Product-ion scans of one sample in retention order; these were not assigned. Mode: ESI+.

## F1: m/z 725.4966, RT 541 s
685.4304 ... 6% | 659.5126 ... 13% | 658.5059 ... 40% | 658.4023 ... 5% | 657.5084 ... 100% | 377.2692 ... 5% | 375.2386 ... 6% | 341.2057 ... 5% | 339.2882 ... 4% | 319.2253 ... 8% | 216.9175 ... 7% | 200.9512 ... 6%

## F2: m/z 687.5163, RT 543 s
687.5145 ... 100% | 685.4980 ... 66% | 685.4348 ... 21% | 684.5101 ... 5% | 684.4664 ... 9% | 631.4818 ... 4% | 619.4736 ... 4% | 395.2878 ... 5% | 393.2603 ... 4% | 379.2829 ... 5% | 377.2592 ... 9% | 377.2250 ... 4% | 349.2246 ... 5% | 347.2198 ... 5% | 235.1321 ... 4% | 221.1040 ... 5% | 216.9182 ... 4% | 209.1129 ... 5%

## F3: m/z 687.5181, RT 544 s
687.5140 ... 100% | 685.4967 ... 73% | 684.4911 ... 16% | 632.5027 ... 10% | 631.4860 ... 33% | 629.4504 ... 15% | 395.2713 ... 14% | 379.2863 ... 12% | 377.2495 ... 10% | 350.2307 ... 9% | 347.2260 ... 10% | 333.2336 ... 8% | 308.1533 ... 8% | 307.1544 ... 19% | 261.1499 ... 8% | 235.1310 ... 12% | 209.1128 ... 10% | 200.9551 ... 8%

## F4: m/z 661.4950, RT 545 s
661.5023 ... 100% | 659.5139 ... 53% | 658.5100 ... 46% | 658.3992 ... 7% | 657.5047 ... 7% | 379.2558 ... 9% | 378.2647 ... 6% | 377.2565 ... 12% | 349.2346 ... 15% | 349.1876 ... 5% | 333.2328 ... 11% | 331.2197 ... 5% | 291.1573 ... 5% | 261.1419 ... 16% | 251.1231 ... 19% | 235.1289 ... 11% | 209.1147 ... 9% | 165.0877 ... 5%

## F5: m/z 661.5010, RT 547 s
661.4996 ... 100% | 659.5187 ... 30% | 658.5070 ... 20% | 507.3608 ... 5% | 405.2651 ... 5% | 379.2539 ... 5% | 377.2662 ... 4% | 349.2308 ... 22% | 333.2385 ... 6% | 278.1469 ... 3% | 277.1393 ... 4% | 261.1470 ... 9% | 237.1072 ... 4% | 235.1316 ... 5% | 221.1159 ... 3% | 209.1198 ... 3% | 209.0999 ... 4% | 195.0940 ... 5%

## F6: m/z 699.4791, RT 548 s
634.5153 ... 30% | 634.4584 ... 16% | 633.5060 ... 89% | 632.4901 ... 54% | 631.4911 ... 100% | 630.4832 ... 26% | 629.4730 ... 68% | 409.2911 ... 20% | 409.2215 ... 9% | 381.2360 ... 7% | 350.2208 ... 8% | 349.2343 ... 42% | 317.1961 ... 9% | 249.1499 ... 8% | 235.1315 ... 9% | 226.9425 ... 23% | 209.1155 ... 15% | 200.9519 ... 14%

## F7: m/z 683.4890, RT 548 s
683.4828 ... 100% | 681.5276 ... 10% | 680.5591 ... 12% | 680.4937 ... 11% | 679.5367 ... 12% | 629.4707 ... 9% | 613.4835 ... 14% | 378.2646 ... 12% | 377.2642 ... 19% | 349.2232 ... 12% | 329.1650 ... 10% | 321.2422 ... 16% | 319.2205 ... 21% | 317.2446 ... 8% | 226.9483 ... 15% | 216.9259 ... 14% | 200.9530 ... 14% | 176.0701 ... 10%

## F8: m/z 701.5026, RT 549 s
699.5129 ... 16% | 699.4369 ... 10% | 635.5055 ... 9% | 634.5040 ... 40% | 633.5049 ... 100% | 632.4921 ... 19% | 631.4892 ... 37% | 630.4759 ... 11% | 409.2910 ... 22% | 407.2724 ... 5% | 391.2536 ... 6% | 349.2357 ... 13% | 333.2424 ... 8% | 226.9502 ... 48% | 226.9138 ... 7% | 209.1104 ... 6% | 184.0568 ... 5% | 158.9610 ... 12%

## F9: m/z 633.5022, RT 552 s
633.5008 ... 100% | 631.4879 ... 99% | 630.4758 ... 14% | 377.2607 ... 10% | 351.2441 ... 5% | 350.2343 ... 21% | 349.2308 ... 56% | 321.2376 ... 9% | 249.1387 ... 10% | 226.9528 ... 6% | 209.1138 ... 12%

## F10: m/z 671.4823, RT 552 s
669.4806 ... 10% | 392.2946 ... 7% | 391.2784 ... 19% | 391.2436 ... 30% | 389.2395 ... 7% | 379.2339 ... 8% | 378.2256 ... 30% | 377.2275 ... 100% | 377.1965 ... 40% | 349.2198 ... 15% | 334.2403 ... 7% | 334.2079 ... 7% | 333.2368 ... 49% | 331.2270 ... 15% | 330.2043 ... 6% | 325.2117 ... 13% | 275.1157 ... 6% | 209.1148 ... 13%

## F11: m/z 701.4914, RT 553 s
699.5208 ... 26% | 698.5320 ... 12% | 635.4840 ... 18% | 634.5042 ... 55% | 634.4469 ... 13% | 633.5027 ... 100% | 633.3779 ... 9% | 632.4866 ... 20% | 632.4395 ... 10% | 631.4858 ... 36% | 409.2860 ... 17% | 407.2307 ... 9% | 363.2468 ... 9% | 349.2330 ... 13% | 349.1960 ... 10% | 226.9492 ... 38% | 209.1218 ... 12% | 158.9647 ... 10%

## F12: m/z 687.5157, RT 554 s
687.5156 ... 100% | 685.5006 ... 3% | 685.4472 ... 2% | 684.5077 ... 1% | 619.4997 ... 1% | 533.3816 ... 1% | 407.2734 ... 1% | 405.2606 ... 1% | 395.2774 ... 1% | 377.2382 ... 1% | 363.2122 ... 1% | 351.2495 ... 2% | 350.2368 ... 1% | 349.2344 ... 3% | 334.2395 ... 1% | 333.2401 ... 4% | 235.1266 ... 1% | 209.1134 ... 1%

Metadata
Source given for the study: animalia
Mass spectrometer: maXis
Preparation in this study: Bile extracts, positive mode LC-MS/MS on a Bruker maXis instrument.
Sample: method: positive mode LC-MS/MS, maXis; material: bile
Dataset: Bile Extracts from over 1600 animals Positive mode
